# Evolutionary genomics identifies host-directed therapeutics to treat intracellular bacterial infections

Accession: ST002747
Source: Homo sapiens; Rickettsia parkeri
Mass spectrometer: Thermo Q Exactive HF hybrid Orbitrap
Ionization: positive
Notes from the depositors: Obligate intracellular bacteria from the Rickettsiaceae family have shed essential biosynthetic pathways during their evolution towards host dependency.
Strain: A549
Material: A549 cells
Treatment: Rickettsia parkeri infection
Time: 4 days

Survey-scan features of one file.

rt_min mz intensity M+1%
1.78 482.361 8.8e7 27
1.78 438.298 4.1e7 24
1.80 286.310 2.4e7 21
1.81 508.304 1.2e7 25
1.93 508.377 1.3e7 31
2.00 530.348 2.6e7 35
2.00 502.316 1.2e7 35
2.18 529.357 1.7e7 35
2.30 524.372 5.7e7 29
2.37 482.324 2.2e7 25
2.60 508.377 1.4e7 29
2.61 408.293 3.7e7 27
2.68 510.392 1.3e7 29
2.70 466.329 1.6e7 27
2.74 539.233 2.6e7 40
2.97 431.384 6.7e7 27
2.97 408.308 3.1e7 25
2.97 228.196 2.6e7 15
2.97 473.431 2.6e7 29
2.97 487.447 2.2e7 32
2.97 444.380 1.3e7 24
3.09 431.384 4.7e7 26
3.09 408.308 2.0e7 25
3.09 444.380 1.1e7 27
3.10 228.196 2.4e7 15
3.10 473.431 2.1e7 28
3.10 487.447 1.8e7 34
3.31 553.226 1.1e7 38
3.38 370.368 1.8e7 25
3.39 494.361 1.2e7 29
3.51 436.342 3.9e7 29
3.52 413.266 9.2e7 25
3.52 478.389 4.6e7 33
3.52 492.405 4.6e7 31
3.52 803.543 1.9e7 51
3.53 391.284 1.4e8 26
3.73 884.544 2.8e7 56
3.79 675.676 1.3e7 49
3.80 338.342 2.5e7 23
3.80 673.528 1.4e7 44
3.88 398.399 1.8e7 26
3.98 676.491 1.9e7 42
4.04 776.580 3.3e7 48
4.07 676.491 1.6e7 39
4.18 608.465 1.6e7 36
4.19 634.481 3.3e7 37
4.19 838.559 6.2e7 49
4.21 728.522 1.1e8 46
4.22 1153.720 1.1e7 67
4.22 702.507 5.7e7 44
4.23 750.564 1.6e7 49
4.23 690.507 1.3e7 40
4.25 675.544 6.3e8 43
4.26 697.525 1.8e7 42
4.32 804.611 3.3e7 53
4.32 776.580 2.0e7 46
4.33 778.538 2.4e7 51
4.33 700.490 1.2e7 30
4.34 678.507 7.0e8 40
4.34 1356.007 3.0e7 81
4.35 701.559 5.6e8 43
4.35 1379.060 2.2e7 86
4.39 716.522 2.1e7 46
4.40 804.554 5.5e7 50
4.40 790.560 1.8e7 52
4.41 726.504 1.7e7 44
4.42 1408.037 9.8e7 84
4.43 704.523 1.6e9 44
4.43 876.559 3.2e7 56
4.45 852.560 3.2e7 47
4.46 742.538 1.3e7 37
4.46 575.503 1.2e7 40
4.46 754.538 1.6e8 49
4.46 677.559 3.8e7 45
4.50 1434.053 1.0e8 93
4.50 902.575 7.1e7 49
4.50 625.519 1.2e7 48
4.53 692.522 1.7e7 45
4.54 689.559 2.5e8 44
4.54 734.496 5.3e7 44
4.55 830.569 1.3e7 54
4.56 1510.084 1.7e7 86
4.58 730.538 2.3e9 46
4.58 1460.069 1.7e8 89
4.61 760.512 4.1e7 47
4.62 692.523 6.2e7 47
4.64 780.554 1.4e8 49
4.65 1486.084 5.8e7 85
4.67 703.575 2.6e7 50
4.67 301.791 1.4e7 -
4.67 664.527 3.1e7 45
4.69 738.507 5.6e7 45
4.69 1448.069 1.3e7 86
4.72 756.554 8.0e8 47
4.72 1512.099 2.5e7 85
4.72 808.574 2.1e7 37
4.72 759.562 1.9e7 14
4.74 758.560 1.0e8 -
4.74 688.491 4.1e7 43
4.75 768.553 2.2e7 45
4.76 688.528 2.4e7 45
4.76 786.528 1.2e7 56
4.77 690.543 7.8e7 43
4.77 792.575 3.6e7 46
4.77 904.591 2.5e7 53
4.77 775.549 1.1e7 49
4.78 339.289 1.7e7 27
4.78 740.559 1.2e7 54
4.79 744.554 1.6e8 46
4.79 718.538 2.5e8 45
4.79 636.496 2.0e7 36
4.80 1474.085 1.5e7 83
4.81 714.506 1.9e7 46
4.81 794.570 1.1e7 54
4.83 878.575 4.4e7 52
4.83 1459.120 2.9e7 -
4.83 1461.129 1.5e7 30
4.84 601.520 1.4e7 40
4.84 1433.105 1.3e7 104
4.85 703.575 3.0e9 44
4.86 1406.142 1.2e8 90
4.87 1447.120 1.3e7 85
4.87 1460.125 2.5e7 -
4.90 806.569 1.9e8 51
4.90 1409.103 4.2e7 86
4.90 764.559 2.6e7 51
4.90 764.522 2.2e7 42
4.91 1512.099 2.3e7 90
4.92 905.594 4.3e7 29
4.92 1462.083 4.0e7 87
4.92 627.535 1.5e7 -
4.92 709.547 4.9e7 18
4.92 836.544 1.5e7 73
4.92 854.576 1.5e7 47
4.94 1412.068 2.8e8 85
4.94 1488.100 5.0e7 98
4.94 1538.116 2.3e7 91
4.94 1422.090 2.0e7 77
4.95 706.538 2.7e9 43
4.95 714.543 2.4e7 42
4.95 1450.086 1.5e7 82
4.96 716.559 1.2e8 48
4.96 1438.084 1.1e8 92
4.96 770.569 4.6e7 49
4.96 738.647 4.5e7 51
4.96 790.574 2.7e7 52
4.96 782.569 4.3e8 50
4.96 832.585 1.9e8 56
4.96 690.543 9.3e7 44
4.96 729.591 6.7e7 43
4.96 808.582 5.0e7 45
4.96 742.574 4.6e7 48
4.96 678.544 3.9e7 34
4.96 702.543 1.4e7 -
4.96 740.559 1.2e7 54
4.97 792.588 2.5e7 48
4.97 301.793 1.5e7 -
4.98 766.575 6.9e7 54
4.98 301.789 1.1e7 -
4.99 732.554 3.8e9 45
5.00 1464.100 5.7e8 88
5.00 627.535 1.7e7 -
5.00 1498.122 1.1e7 96
5.03 904.591 1.0e8 51
5.03 732.616 1.7e7 -
5.03 887.563 1.4e7 -
5.04 1494.067 1.7e7 102
5.04 1514.116 4.3e7 97
5.04 880.590 1.9e7 56
5.05 762.528 9.2e7 54
5.06 782.569 4.4e8 49
5.06 1540.131 3.5e7 95
5.07 764.528 1.6e7 38
5.08 705.591 1.5e8 42
5.08 766.558 1.6e7 43
5.08 1492.122 8.3e7 -
5.08 812.543 3.0e7 48
5.09 1490.116 1.8e8 -
5.11 722.512 3.5e7 42
5.11 1493.125 2.9e7 -
5.13 1491.119 1.7e8 -
5.14 808.585 1.5e8 51
5.14 721.558 1.6e7 -
5.15 790.539 2.0e7 44
5.15 1520.083 1.3e7 87
5.16 790.575 2.7e7 60
5.16 700.572 1.8e7 54
5.16 892.591 1.2e7 44
5.17 740.559 2.9e7 47
5.17 704.558 2.0e7 46
5.17 748.529 1.4e7 55
5.17 1566.147 1.4e7 100
5.18 758.570 3.1e9 47
5.18 1516.132 2.0e8 98
5.19 717.591 1.6e7 48
5.20 1542.147 6.8e7 95
5.20 816.590 2.0e7 50
5.20 1449.082 1.9e7 -
5.21 690.507 9.3e7 45
5.21 788.543 7.7e7 45
5.21 770.569 3.1e7 41
5.21 1498.085 1.5e7 113
5.22 690.543 1.5e8 43
5.22 730.574 1.2e7 50
5.23 1474.107 1.5e7 -
5.24 740.523 1.6e8 47
5.24 1568.162 2.6e7 85
5.25 784.585 1.1e9 48
5.25 792.590 2.0e8 50
5.25 720.554 1.2e8 43
5.25 1524.110 1.4e7 92
5.26 716.523 1.6e8 44
5.26 796.584 2.6e7 54
5.26 930.607 1.2e7 61
5.27 834.601 5.6e7 52
5.27 1501.139 1.9e7 -
5.27 1475.113 1.4e7 -
5.27 603.535 1.1e7 38
5.28 880.591 3.2e7 -
5.29 1450.123 1.5e7 91
5.30 818.606 7.2e7 53
5.31 692.559 4.8e8 43
5.31 766.538 2.4e8 46
5.31 753.614 2.1e8 48
5.31 906.607 6.1e7 53
5.31 881.595 1.6e7 -
5.31 629.550 1.4e7 45
5.31 889.580 1.1e7 58
5.31 752.608 1.4e7 -
5.32 766.575 2.4e8 50
5.33 746.570 4.7e8 47
5.33 1504.145 1.6e7 90
5.34 860.617 2.0e7 58
5.34 1530.155 1.3e7 98
5.35 748.528 2.5e8 50
5.36 792.590 1.4e8 51
5.37 814.559 2.7e7 59
5.37 1476.138 2.3e7 86
5.37 776.546 1.2e7 -
5.38 698.512 7.4e7 45
5.39 1436.140 4.1e7 74
5.39 1502.152 3.4e7 79
5.39 1434.127 3.3e7 69
5.39 1526.149 1.1e7 85
5.39 716.559 4.6e8 45
5.40 772.585 2.0e8 51
5.40 774.543 4.9e7 53
5.41 742.538 4.2e7 -
5.41 812.607 3.1e7 24
5.41 1486.158 2.7e7 87
5.41 1490.157 1.3e7 81
5.41 1484.141 1.1e7 97
5.41 1552.169 1.1e7 116
5.43 768.590 7.2e8 49
5.43 810.601 2.1e8 52
5.43 743.541 2.0e7 19
5.43 742.575 1.6e8 45
5.43 629.551 6.2e7 46
5.44 906.607 2.9e8 53
5.46 889.580 5.0e7 57
5.46 794.606 3.5e8 53
5.48 1512.174 2.4e7 87
5.49 718.575 2.0e9 45
5.49 1436.142 7.7e7 88
5.50 1462.158 3.4e7 84
5.50 1502.153 3.4e7 85
5.50 820.621 1.8e7 64
5.51 674.512 5.1e7 44
5.51 798.600 2.4e7 56
5.51 706.574 2.1e7 40
5.52 731.606 9.7e7 46
5.52 1442.095 3.1e7 87
5.52 834.601 4.7e7 54
5.52 1528.168 2.0e7 84
5.52 1508.104 1.7e7 103
5.53 744.590 5.7e8 48
5.53 1452.139 2.5e7 80
5.53 704.559 1.1e7 45
5.54 724.528 7.0e8 46
5.54 1448.048 4.8e7 88
5.54 1518.147 1.9e7 107
5.54 814.559 1.4e7 -
5.54 836.616 2.9e7 50
5.55 1458.090 7.0e7 87
5.55 1478.153 3.9e7 92
5.56 734.570 1.8e9 45
5.56 1468.130 9.3e7 88
5.56 1474.063 1.2e7 89
5.57 1544.162 1.7e7 98
5.58 770.605 7.8e7 54
5.58 1504.169 2.1e7 87
5.58 756.591 1.7e7 43
5.58 882.607 1.3e7 59
5.59 750.543 1.4e8 45
5.59 1484.105 4.2e7 87
5.59 1494.147 1.2e8 93
5.60 1510.121 2.7e7 114
5.60 730.575 1.5e7 35
5.60 1570.179 1.2e7 99
5.61 706.574 1.3e7 53
5.61 301.793 1.9e7 -
5.63 760.585 4.0e9 47
5.64 1520.163 4.1e8 95
5.65 764.597 1.6e7 12
5.66 1550.132 2.7e7 98
5.69 1546.179 1.7e8 90
5.69 790.559 1.0e8 48
5.69 301.788 1.3e7 -
5.70 301.797 1.2e7 -
5.71 810.601 1.2e8 50
5.71 700.528 2.8e7 45
5.72 732.590 3.8e7 -
5.72 792.556 3.0e7 49
5.72 712.528 1.2e7 49
5.73 786.601 2.9e9 49
5.73 1572.195 1.5e8 97
5.73 1528.133 1.3e7 97
5.73 1530.187 1.3e7 101
5.73 1578.154 1.1e7 66
5.74 836.616 4.2e7 48
5.74 742.539 4.0e7 57
5.75 744.591 8.1e7 48
5.75 520.509 3.2e7 35
5.76 538.520 5.8e7 40
5.76 772.614 2.0e7 -
5.76 1536.132 1.3e7 111
5.76 1555.158 1.3e7 -
5.77 1556.200 2.0e7 79
5.78 301.789 1.5e7 -
5.78 862.633 1.2e7 59
5.78 748.586 7.2e7 49
5.78 758.606 2.5e7 -
5.78 692.523 1.6e7 47
5.78 1554.178 1.4e7 99
5.79 750.544 1.0e8 54
5.79 818.607 2.5e7 64
5.80 908.622 2.0e7 53
5.81 768.591 1.6e8 46
5.81 776.560 1.8e7 -
5.81 815.626 1.6e7 20
5.81 301.793 1.4e7 -
5.82 759.609 1.2e7 -
5.83 812.617 4.6e8 53
5.83 726.544 6.1e7 50
5.83 733.593 1.7e7 23
5.84 1504.140 2.7e7 94
5.84 816.575 2.1e7 52
5.84 1436.066 2.2e7 88
5.85 718.539 4.2e8 43
5.85 794.606 8.8e7 47
5.85 775.604 7.5e7 26
5.85 577.519 1.7e7 39
5.85 1530.166 1.7e7 81
5.85 738.544 1.5e7 57
5.86 798.596 1.4e7 58
5.87 718.575 3.8e8 47
5.87 1486.085 3.9e7 102
5.87 1554.148 2.1e7 86
5.89 768.554 8.0e8 48
5.89 820.621 4.2e7 57
5.90 1536.101 5.8e7 98
5.90 1512.103 4.4e7 92
5.90 934.638 1.4e7 59
5.90 1539.149 1.2e7 -
5.91 770.606 4.1e8 50
5.93 744.554 2.7e8 46
5.93 744.590 7.8e8 47
5.93 822.636 2.5e7 53
5.93 794.569 1.6e7 49
5.94 796.621 1.9e8 49
5.94 1488.150 2.6e7 95
5.95 1464.174 4.3e7 91
5.95 1514.183 1.4e7 108
5.95 836.616 1.6e7 53
5.97 720.590 1.3e9 45
5.97 774.601 1.5e8 -
5.97 1440.174 3.5e7 85
5.97 1490.188 3.3e7 97
5.97 537.536 1.5e7 -
5.97 794.606 1.1e8 54
5.97 1532.199 1.4e7 89
5.99 1466.189 5.8e7 92
5.99 301.794 1.6e7 -
6.00 776.558 7.0e7 50
6.01 842.590 1.3e7 -
6.01 800.616 7.7e7 46
6.01 1516.205 2.5e7 91
6.01 1558.215 1.4e7 91
6.02 726.544 2.8e8 44
6.02 1472.143 4.2e7 106
6.03 663.454 9.7e7 47
6.03 680.481 8.7e7 48
6.03 764.574 5.4e7 53
6.03 750.559 5.1e7 51
6.03 1409.053 1.3e7 117
6.04 746.606 2.5e9 48
6.04 1492.205 1.3e8 89
6.06 1498.158 1.9e7 96
6.07 756.554 1.5e7 53
6.08 1518.220 6.1e7 96
